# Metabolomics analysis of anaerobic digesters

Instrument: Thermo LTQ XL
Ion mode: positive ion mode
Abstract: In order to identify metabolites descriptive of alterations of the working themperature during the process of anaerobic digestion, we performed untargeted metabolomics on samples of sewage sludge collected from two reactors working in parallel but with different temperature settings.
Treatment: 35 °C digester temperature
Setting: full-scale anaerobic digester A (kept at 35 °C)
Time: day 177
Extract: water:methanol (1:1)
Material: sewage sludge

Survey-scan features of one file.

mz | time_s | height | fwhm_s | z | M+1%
435.251 | 686 | 1.5e4 | 8 | - | -
325.072 | 686 | 7.6e4 | 4 | - | -
82.945 | 686 | 2.8e4 | 11 | - | -
107.966 | 686 | 1.3e4 | 11 | - | -
413.085 | 687 | 2.3e4 | 13 | - | -
443.628 | 687 | 1.9e4 | 26 | - | -
495.087 | 687 | 1.5e4 | 11 | - | -
593.201 | 688 | 1.9e5 | 45 | - | -
331.081 | 688 | 5.8e4 | 34 | - | -
186.999 | 688 | 4.9e4 | 16 | - | -
428.054 | 688 | 3.5e4 | 33 | - | -
285.975 | 688 | 3.1e4 | 53 | - | -
286.106 | 688 | 2.8e4 | 19 | - | -
484.123 | 688 | 2.5e4 | 5 | - | -
144.927 | 688 | 2.2e4 | 22 | - | -
203.972 | 688 | 2.2e4 | 45 | - | -
269.006 | 688 | 1.8e4 | 5 | - | -
308.108 | 688 | 1.7e4 | 4 | - | -
498.254 | 688 | 1.4e4 | 7 | - | -
309.098 | 689 | 2.6e5 | 86 | - | -
406.072 | 689 | 5.4e4 | 42 | - | -
96.921 | 689 | 3.5e4 | 14 | - | -
260.928 | 689 | 3.4e4 | 29 | - | -
120.964 | 689 | 2.9e4 | 10 | - | -
308.105 | 689 | 2.7e4 | 4 | - | -
371.079 | 689 | 2.5e4 | 11 | - | -
386.073 | 689 | 1.5e4 | 21 | - | -
308.087 | 690 | 3.4e4 | 17 | - | -
106.971 | 690 | 2.8e4 | 19 | - | -
284.972 | 691 | 4.3e5 | 53 | - | -
366.975 | 691 | 1.2e5 | 50 | - | -
609.175 | 691 | 6.2e4 | 74 | - | -
524.623 | 691 | 2.8e4 | 8 | - | -
346.051 | 692 | 9.7e4 | 62 | - | -
81.988 | 692 | 4.1e4 | 11 | - | -
277.061 | 692 | 1.5e4 | 8 | - | -
611.174 | 692 | 1.0e4 | 8 | - | -
615.183 | 693 | 3.4e4 | 39 | - | -
471.612 | 693 | 1.9e4 | 15 | - | -
510.057 | 693 | 1.5e4 | 31 | - | -
325.073 | 693 | 1.1e5 | 10 | - | -
180.978 | 693 | 8.1e4 | 35 | - | -
326.067 | 693 | 6.4e4 | 24 | - | -
180.987 | 693 | 6.0e4 | 12 | - | -
419.276 | 693 | 3.7e4 | 11 | - | -
453.136 | 693 | 2.1e4 | 14 | - | -
610.178 | 693 | 1.8e4 | 37 | - | -
348.049 | 693 | 1.5e4 | 13 | - | -
299.044 | 693 | 1.4e4 | 20 | - | -
213.090 | 693 | 1.4e4 | 10 | - | -
594.204 | 694 | 4.5e4 | 20 | - | -
242.961 | 694 | 1.8e4 | 53 | - | -
64.019 | 694 | 1.3e4 | 26 | - | -
308.933 | 695 | 1.7e4 | 8 | - | -
187.000 | 696 | 2.5e4 | 11 | - | -
382.949 | 696 | 2.2e4 | 15 | - | -
463.628 | 696 | 2.2e4 | 5 | - | -
460.620 | 696 | 1.8e4 | 6 | - | -
453.634 | 696 | 1.5e4 | 11 | - | -
595.197 | 697 | 2.6e4 | 44 | - | -
268.991 | 698 | 1.4e4 | 5 | - | -
114.091 | 698 | 1.3e4 | 19 | - | -
391.284 | 698 | 1.2e4 | 11 | - | -
306.264 | 698 | 9.9e3 | 13 | - | -
286.120 | 699 | 2.7e4 | 29 | - | -
98.919 | 699 | 1.8e4 | 19 | - | -
240.109 | 699 | 9.1e3 | 7 | - | -
435.250 | 700 | 1.7e4 | 11 | - | -
443.628 | 700 | 1.6e4 | 8 | - | -
451.615 | 700 | 1.5e4 | 11 | - | -
611.172 | 700 | 1.4e4 | 6 | - | -
325.073 | 700 | 8.8e4 | 8 | - | -
308.102 | 700 | 5.4e4 | 17 | - | -
271.002 | 700 | 1.5e4 | 6 | - | -
524.305 | 700 | 1.1e4 | 6 | - | -
207.159 | 700 | 1.0e4 | 7 | - | -
308.090 | 701 | 3.5e4 | 18 | - | -
268.103 | 701 | 3.2e4 | 7 | - | -
105.023 | 701 | 2.3e4 | 13 | - | -
324.063 | 701 | 2.0e4 | 10 | - | -
60.044 | 702 | 4.3e5 | 4 | - | -
300.946 | 702 | 5.5e4 | 42 | - | -
156.042 | 702 | 2.3e4 | 25 | - | -
369.013 | 702 | 1.1e4 | 4 | - | -
551.354 | 702 | 1.0e4 | 15 | - | -
122.964 | 703 | 7.8e4 | 36 | - | -
204.967 | 703 | 4.0e4 | 28 | - | -
292.959 | 703 | 1.8e4 | 25 | - | -
341.023 | 703 | 1.5e4 | 12 | - | -
289.113 | 703 | 1.4e4 | 4 | - | -
459.137 | 704 | 1.6e4 | 13 | - | -
342.931 | 704 | 8.6e3 | 10 | - | -
286.107 | 705 | 3.2e4 | 16 | - | -
308.104 | 705 | 2.6e4 | 10 | - | -
286.123 | 705 | 1.7e4 | 10 | - | -
277.062 | 705 | 1.1e4 | 21 | - | -
508.990 | 705 | 1.1e4 | 10 | - | -
326.067 | 706 | 6.0e4 | 13 | - | -
79.990 | 706 | 1.9e4 | 18 | - | -
59.059 | 706 | 1.2e4 | 13 | - | -
60.044 | 707 | 4.6e5 | 12 | - | -
96.921 | 707 | 4.5e4 | 25 | - | -
74.096 | 707 | 4.2e4 | 18 | - | -
388.036 | 707 | 1.5e4 | 11 | - | -
453.137 | 707 | 1.1e4 | 8 | - | -
420.280 | 707 | 1.1e4 | 13 | - | -
121.974 | 708 | 1.8e4 | 13 | - | -
105.000 | 708 | 1.2e4 | 9 | - | -
153.063 | 708 | 7.5e3 | 6 | - | -
195.079 | 709 | 3.7e5 | 14 | 1 | 6
151.096 | 709 | 8.9e3 | 11 | - | -
325.072 | 710 | 7.7e4 | 10 | - | -
243.287 | 710 | 1.1e4 | 18 | - | -
611.172 | 710 | 1.1e4 | 12 | - | -
146.093 | 710 | 1.1e4 | 18 | - | -
239.043 | 711 | 3.9e4 | 11 | - | -
360.958 | 711 | 3.2e4 | 64 | - | -
255.017 | 711 | 1.9e4 | 12 | - | -
321.046 | 711 | 1.4e4 | 6 | - | -
73.707 | 711 | 7.4e3 | 6 | - | -
217.061 | 712 | 1.4e5 | 13 | - | -
233.035 | 712 | 3.8e4 | 18 | - | -
80.993 | 712 | 2.3e4 | 15 | - | -
366.054 | 713 | 2.8e4 | 44 | - | -
112.896 | 713 | 1.9e4 | 5 | - | -
611.355 | 713 | 1.7e4 | 10 | - | -
508.331 | 713 | 8.7e3 | 5 | - | -
266.157 | 713 | 7.4e3 | 7 | - | -
136.940 | 714 | 4.2e5 | 29 | - | -
212.106 | 714 | 3.5e4 | 19 | - | -
82.026 | 714 | 3.1e4 | 23 | - | -
286.123 | 714 | 2.1e4 | 6 | - | -
122.945 | 714 | 1.4e4 | 15 | - | -
218.943 | 715 | 1.2e5 | 58 | - | -
78.955 | 715 | 1.6e4 | 40 | - | -
197.075 | 715 | 1.5e4 | 14 | - | -
165.109 | 715 | 5.3e4 | 22 | - | -
345.169 | 715 | 1.4e4 | 20 | - | -
112.895 | 716 | 2.1e4 | 7 | - | -
510.056 | 716 | 1.2e4 | 6 | - | -
61.047 | 716 | 9.0e3 | 5 | - | -
81.987 | 717 | 7.9e4 | 48 | - | -
164.106 | 717 | 1.5e4 | 49 | - | -
76.503 | 717 | 9.1e3 | 33 | - | -
368.051 | 718 | 1.1e4 | 12 | - | -
289.113 | 720 | 1.9e4 | 14 | - | -
269.102 | 720 | 1.3e4 | 12 | - | -
107.966 | 720 | 9.6e3 | 6 | - | -
158.912 | 720 | 9.2e3 | 8 | - | -
165.113 | 721 | 6.6e4 | 18 | - | -
260.043 | 721 | 1.2e4 | 14 | - | -
451.649 | 721 | 1.2e4 | 5 | - | -
458.347 | 721 | 1.0e4 | 6 | - | -
302.944 | 721 | 9.6e3 | 17 | - | -
153.063 | 721 | 9.3e3 | 7 | - | -
246.206 | 721 | 8.9e3 | 5 | - | -
138.938 | 722 | 3.8e4 | 34 | - | -
112.895 | 722 | 1.7e4 | 6 | - | -
268.102 | 723 | 2.4e4 | 19 | - | -
105.023 | 723 | 1.1e4 | 22 | - | -
326.067 | 723 | 6.4e4 | 19 | - | -
96.921 | 723 | 3.7e4 | 14 | - | -
234.917 | 723 | 1.2e4 | 10 | - | -
114.892 | 723 | 1.1e4 | 9 | - | -
593.702 | 723 | 1.1e4 | 6 | - | -
362.025 | 724 | 1.0e4 | 11 | - | -
308.085 | 725 | 1.7e4 | 11 | - | -
166.016 | 725 | 1.2e4 | 11 | - | -
326.067 | 726 | 6.6e4 | 19 | - | -
308.101 | 726 | 3.9e4 | 6 | - | -
286.107 | 726 | 3.1e4 | 7 | - | -
324.076 | 726 | 1.6e4 | 14 | - | -
203.972 | 726 | 1.2e4 | 5 | - | -
330.060 | 726 | 9.2e3 | 8 | - | -
294.929 | 726 | 7.9e3 | 7 | - | -
78.955 | 727 | 1.5e4 | 15 | - | -
471.352 | 728 | 8.6e3 | 6 | - | -
502.372 | 728 | 8.5e3 | 9 | - | -
88.075 | 729 | 7.8e4 | 50 | - | -
286.098 | 729 | 2.2e4 | 19 | - | -
205.154 | 729 | 1.7e4 | 13 | - | -
286.127 | 729 | 1.5e4 | 15 | - | -
122.945 | 729 | 1.3e4 | 16 | - | -
611.171 | 729 | 1.1e4 | 9 | - | -
331.081 | 730 | 1.6e4 | 16 | - | -
260.928 | 730 | 1.1e4 | 21 | - | -
414.321 | 730 | 9.8e3 | 15 | - | -
308.078 | 730 | 9.2e3 | 6 | - | -
412.080 | 730 | 3.9e4 | 14 | - | -
158.996 | 730 | 2.8e4 | 29 | - | -
384.025 | 730 | 1.4e4 | 16 | - | -
151.096 | 730 | 1.0e4 | 11 | - | -
64.018 | 731 | 1.2e4 | 4 | - | -
325.073 | 732 | 1.0e5 | 35 | - | -
96.921 | 732 | 4.8e4 | 30 | - | -
80.948 | 732 | 3.5e4 | 12 | - | -
82.026 | 732 | 2.5e4 | 9 | - | -
270.094 | 732 | 1.0e4 | 15 | - | -
65.012 | 732 | 9.4e3 | 22 | - | -
165.109 | 733 | 6.1e4 | 8 | - | -
601.689 | 733 | 1.3e4 | 12 | - | -
146.093 | 733 | 1.2e4 | 12 | - | -
341.023 | 733 | 9.9e3 | 12 | - | -
286.107 | 734 | 4.2e4 | 9 | - | -
308.088 | 734 | 2.4e4 | 27 | - | -
286.128 | 734 | 1.5e4 | 20 | - | -
464.305 | 734 | 1.0e4 | 10 | - | -
451.149 | 735 | 2.7e4 | 36 | - | -
459.137 | 735 | 2.4e4 | 40 | - | -
164.113 | 735 | 2.1e4 | 25 | - | -
601.188 | 736 | 2.2e4 | 51 | - | -
551.354 | 736 | 1.2e4 | 12 | - | -
391.284 | 736 | 9.8e3 | 20 | - | -
180.987 | 737 | 4.5e4 | 7 | - | -
286.099 | 737 | 1.7e4 | 16 | - | -
204.967 | 737 | 1.6e4 | 16 | - | -
611.354 | 737 | 1.3e4 | 18 | - | -
402.046 | 737 | 1.2e4 | 20 | - | -
286.254 | 738 | 7.8e3 | 21 | - | -
165.109 | 739 | 5.0e4 | 6 | - | -
268.097 | 739 | 4.7e4 | 4 | - | -
451.647 | 739 | 1.9e4 | 16 | - | -
332.074 | 739 | 1.2e4 | 24 | - | -
104.995 | 739 | 1.2e4 | 30 | - | -
62.981 | 739 | 1.1e4 | 12 | - | -
203.972 | 739 | 9.3e3 | 11 | - | -
266.157 | 739 | 8.3e3 | 12 | - | -
697.524 | 740 | 1.1e4 | 8 | - | -
362.025 | 740 | 9.9e3 | 13 | - | -
602.188 | 740 | 8.4e3 | 6 | - | -
122.964 | 741 | 3.9e4 | 30 | - | -
382.028 | 741 | 2.2e4 | 46 | - | -
502.372 | 741 | 1.2e4 | 5 | - | -
326.067 | 742 | 7.2e4 | 22 | - | -
268.103 | 742 | 3.3e4 | 55 | - | -
82.026 | 742 | 2.2e4 | 37 | - | -
420.279 | 742 | 1.3e4 | 5 | - | -
286.130 | 742 | 1.2e4 | 8 | - | -
194.688 | 742 | 1.0e4 | 54 | - | -
286.092 | 742 | 9.5e3 | 7 | - | -
136.940 | 743 | 4.2e5 | 21 | - | -
450.648 | 745 | 6.0e4 | 32 | 2 | 46
165.109 | 745 | 5.7e4 | 5 | - | -
122.945 | 745 | 1.0e4 | 11 | - | -
285.974 | 745 | 9.7e3 | 9 | - | -
170.128 | 746 | 3.5e4 | 65 | - | -
180.987 | 746 | 3.2e4 | 16 | - | -
324.061 | 746 | 1.5e4 | 6 | - | -
327.070 | 746 | 1.0e4 | 8 | - | -
594.200 | 746 | 3.5e4 | 19 | - | -
384.025 | 746 | 1.3e4 | 12 | - | -
338.967 | 746 | 1.1e4 | 21 | - | -
269.100 | 746 | 1.1e4 | 18 | - | -
308.088 | 747 | 2.5e4 | 12 | - | -
370.295 | 747 | 1.1e4 | 15 | - | -
212.086 | 748 | 3.4e4 | 36 | - | -
268.097 | 748 | 3.1e4 | 20 | - | -
222.152 | 748 | 1.7e4 | 110 | - | -
344.166 | 749 | 3.4e5 | 43 | - | -
192.141 | 749 | 9.8e4 | 42 | - | -
288.117 | 749 | 3.4e4 | 42 | - | -
346.163 | 749 | 2.5e4 | 43 | - | -
551.354 | 749 | 1.1e4 | 4 | - | -
326.067 | 751 | 6.7e4 | 13 | - | -
121.969 | 751 | 1.1e4 | 21 | - | -
158.912 | 751 | 9.6e3 | 19 | - | -
82.945 | 751 | 8.6e3 | 10 | - | -
345.170 | 752 | 3.2e4 | 30 | - | -
308.101 | 752 | 3.1e4 | 13 | - | -
199.038 | 752 | 2.6e4 | 42 | - | -
311.095 | 752 | 1.5e4 | 42 | - | -
324.076 | 752 | 1.4e4 | 22 | - | -
268.082 | 752 | 1.2e4 | 7 | - | -
106.971 | 752 | 9.0e3 | 12 | - | -
206.046 | 752 | 8.3e3 | 8 | - | -
65.012 | 752 | 8.2e3 | 6 | - | -
288.110 | 753 | 1.9e5 | 114 | 1 | 7
306.263 | 753 | 1.1e4 | 6 | - | -
217.104 | 753 | 9.7e3 | 22 | - | -
163.132 | 753 | 8.9e3 | 6 | - | -
508.331 | 754 | 1.2e4 | 34 | - | -
480.279 | 754 | 9.9e3 | 41 | - | -
165.109 | 754 | 7.6e4 | 11 | - | -
308.103 | 754 | 1.7e4 | 34 | - | -
444.028 | 754 | 1.1e4 | 20 | - | -
420.280 | 754 | 8.8e3 | 6 | - | -
287.116 | 755 | 2.8e5 | 112 | - | -
325.072 | 755 | 8.8e4 | 20 | - | -
105.995 | 755 | 2.1e4 | 12 | - | -
451.150 | 756 | 2.3e4 | 5 | - | -
286.096 | 756 | 1.0e4 | 6 | - | -
289.109 | 756 | 8.3e3 | 10 | - | -
158.985 | 756 | 7.6e3 | 10 | - | -
327.069 | 756 | 7.6e3 | 5 | - | -
214.083 | 757 | 1.7e4 | 58 | - | -
164.116 | 757 | 1.1e4 | 12 | - | -
77.004 | 757 | 7.8e3 | 12 | - | -
384.024 | 758 | 8.1e3 | 5 | - | -
88.075 | 759 | 9.1e4 | 29 | - | -
458.635 | 759 | 4.3e4 | 35 | - | -
286.108 | 759 | 4.1e4 | 14 | - | -
174.895 | 759 | 1.7e4 | 24 | - | -
164.103 | 759 | 1.1e4 | 11 | - | -
452.148 | 759 | 9.2e3 | 10 | - | -
384.081 | 760 | 1.3e4 | 26 | - | -
196.877 | 760 | 1.1e4 | 8 | - | -
261.130 | 760 | 9.2e3 | 7 | - | -
142.947 | 761 | 4.3e4 | 20 | - | -
118.086 | 761 | 3.3e4 | 18 | - | -
308.090 | 761 | 1.5e4 | 8 | - | -
308.087 | 761 | 1.5e4 | 13 | - | -
78.955 | 761 | 9.4e3 | 11 | - | -
326.066 | 762 | 6.0e4 | 28 | - | -
80.948 | 762 | 2.0e4 | 27 | - | -
180.903 | 762 | 1.8e4 | 13 | - | -
420.280 | 762 | 1.1e4 | 7 | - | -
196.877 | 762 | 9.7e3 | 7 | - | -
158.912 | 762 | 8.0e3 | 8 | - | -
466.622 | 763 | 8.4e3 | 11 | - | -
193.143 | 763 | 8.3e3 | 4 | - | -
362.026 | 764 | 8.2e3 | 6 | - | -
370.295 | 765 | 1.4e4 | 15 | - | -
464.305 | 767 | 1.5e4 | 60 | - | -
80.993 | 767 | 1.3e4 | 25 | - | -
305.157 | 767 | 1.0e4 | 16 | - | -
164.106 | 768 | 3.4e4 | 17 | - | -
286.122 | 768 | 3.1e4 | 26 | - | -
277.062 | 768 | 8.6e3 | 6 | - | -
270.094 | 768 | 7.8e3 | 8 | - | -
158.921 | 769 | 5.0e4 | 29 | - | -
449.216 | 769 | 3.1e4 | 39 | - | -
164.102 | 769 | 1.7e4 | 11 | - | -
269.100 | 769 | 1.5e4 | 9 | - | -
243.287 | 769 | 1.2e4 | 28 | - | -
402.046 | 769 | 1.0e4 | 16 | - | -
240.015 | 769 | 9.1e3 | 4 | - | -
165.109 | 770 | 1.1e5 | 17 | - | -
171.149 | 770 | 5.4e4 | 117 | - | -
201.026 | 770 | 2.3e4 | 16 | - | -
286.128 | 770 | 1.3e4 | 19 | - | -
158.912 | 770 | 8.9e3 | 11 | - | -
524.305 | 771 | 1.3e4 | 18 | - | -
158.985 | 772 | 8.4e3 | 5 | - | -
104.107 | 774 | 3.0e4 | 20 | - | -
261.130 | 774 | 9.1e3 | 6 | - | -
199.180 | 774 | 8.6e3 | 8 | - | -
123.091 | 775 | 2.4e5 | 20 | - | -
81.987 | 775 | 6.0e4 | 46 | - | -
326.068 | 775 | 5.6e4 | 13 | - | -
364.091 | 775 | 3.0e4 | 92 | - | -
65.019 | 775 | 2.5e4 | 20 | - | -
286.097 | 775 | 1.4e4 | 15 | - | -
196.877 | 775 | 1.3e4 | 5 | - | -
217.104 | 775 | 1.0e4 | 34 | - | -
341.023 | 775 | 9.5e3 | 14 | - | -
546.400 | 775 | 8.5e3 | 10 | - | -
165.109 | 776 | 1.1e5 | 4 | - | -
118.086 | 776 | 3.6e4 | 26 | - | -
420.280 | 776 | 1.1e4 | 19 | - | -
300.946 | 776 | 9.7e3 | 12 | - | -
151.096 | 777 | 1.4e4 | 35 | - | -
391.284 | 777 | 1.2e4 | 24 | - | -
308.089 | 777 | 1.0e4 | 6 | - | -
325.072 | 778 | 7.0e4 | 16 | - | -
267.171 | 778 | 9.8e3 | 8 | - | -
610.178 | 778 | 8.3e3 | 14 | - | -
327.070 | 778 | 8.2e3 | 13 | - | -
268.097 | 779 | 3.5e4 | 17 | - | -
193.144 | 779 | 9.8e3 | 12 | - | -
166.113 | 779 | 9.6e3 | 28 | - | -
324.077 | 781 | 1.4e4 | 28 | - | -
375.250 | 782 | 1.1e4 | 8 | - | -
480.279 | 782 | 1.1e4 | 9 | - | -
114.892 | 782 | 8.7e3 | 12 | - | -
176.139 | 784 | 3.1e4 | 74 | - | -
286.128 | 784 | 1.1e4 | 12 | - | -
123.091 | 785 | 2.6e5 | 6 | - | -
286.120 | 786 | 3.8e4 | 28 | - | -
324.061 | 786 | 1.1e4 | 15 | - | -
286.129 | 786 | 9.9e3 | 13 | - | -
183.047 | 786 | 9.1e3 | 9 | - | -
325.073 | 787 | 7.0e4 | 17 | 1 | 15
124.094 | 787 | 1.8e4 | 44 | - | -
274.273 | 787 | 1.4e4 | 29 | - | -
508.331 | 787 | 1.3e4 | 36 | - | -
196.878 | 787 | 9.8e3 | 9 | - | -
546.399 | 789 | 1.1e4 | 18 | - | -
242.087 | 790 | 1.6e4 | 22 | - | -
568.332 | 790 | 9.6e3 | 6 | - | -
163.132 | 790 | 8.2e3 | 32 | - | -
123.091 | 791 | 3.2e5 | 6 | - | -
98.918 | 791 | 1.2e4 | 28 | - | -
455.347 | 791 | 9.8e3 | 31 | - | -
60.045 | 791 | 8.9e3 | 7 | - | -
179.035 | 791 | 7.4e3 | 6 | - | -
310.099 | 792 | 1.5e4 | 25 | - | -
406.072 | 793 | 1.7e4 | 32 | - | -
164.119 | 793 | 1.4e4 | 9 | - | -
207.158 | 793 | 1.2e4 | 20 | - | -
306.263 | 793 | 1.1e4 | 13 | - | -
